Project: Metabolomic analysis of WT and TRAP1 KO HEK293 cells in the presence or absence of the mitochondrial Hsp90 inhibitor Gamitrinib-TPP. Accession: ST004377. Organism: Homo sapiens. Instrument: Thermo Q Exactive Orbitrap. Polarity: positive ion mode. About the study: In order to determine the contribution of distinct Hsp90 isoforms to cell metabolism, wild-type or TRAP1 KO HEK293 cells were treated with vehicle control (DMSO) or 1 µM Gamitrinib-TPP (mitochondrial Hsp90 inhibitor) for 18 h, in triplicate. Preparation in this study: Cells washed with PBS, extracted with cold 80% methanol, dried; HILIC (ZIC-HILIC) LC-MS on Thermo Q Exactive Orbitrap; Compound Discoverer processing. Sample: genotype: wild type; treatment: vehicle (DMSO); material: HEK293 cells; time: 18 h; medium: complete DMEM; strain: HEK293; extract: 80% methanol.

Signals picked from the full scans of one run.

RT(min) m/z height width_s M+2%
2.00 556.369 1.9e5 11 -
2.00 664.461 1.7e5 12 -
2.00 472.348 1.3e5 11 -
2.00 572.364 1.3e5 11 -
2.00 620.437 1.2e5 11 -
2.00 752.516 1.2e5 11 -
2.00 576.411 1.1e5 11 -
2.00 644.422 1.0e5 10 -
2.00 119.085 8.2e4 5 -
2.00 512.343 7.2e4 11 -
2.00 420.332 5.0e4 15 -
2.00 473.327 4.9e4 9 -
2.00 616.391 4.9e4 11 -
2.00 101.095 3.8e4 7 -
2.00 468.390 3.4e4 15 -
2.00 84.508 3.4e4 5 -
2.00 438.379 3.2e4 23 -
2.00 748.526 2.6e4 16 -
2.00 140.002 2.1e4 53 -
2.00 381.298 2.1e4 6 -
2.00 389.251 2.0e4 7 -
2.02 470.296 2.5e5 12 -
2.02 810.599 1.4e5 14 28
2.02 454.301 1.3e5 11 -
2.02 708.489 1.1e5 11 -
2.02 414.306 8.9e4 11 -
2.02 514.322 8.8e4 11 -
2.02 532.384 8.4e4 11 -
2.02 450.379 7.7e4 11 -
2.02 398.311 7.4e4 11 -
2.02 804.553 5.3e4 9 -
2.02 81.393 3.4e4 9 -
2.02 556.442 3.3e4 11 -
2.02 517.354 3.1e4 11 -
2.02 84.284 3.1e4 6 -
2.02 558.349 3.0e4 7 -
2.02 311.126 2.7e4 7 -
2.02 835.603 2.7e4 10 -
2.02 394.353 2.5e4 19 -
2.04 396.259 1.8e5 11 -
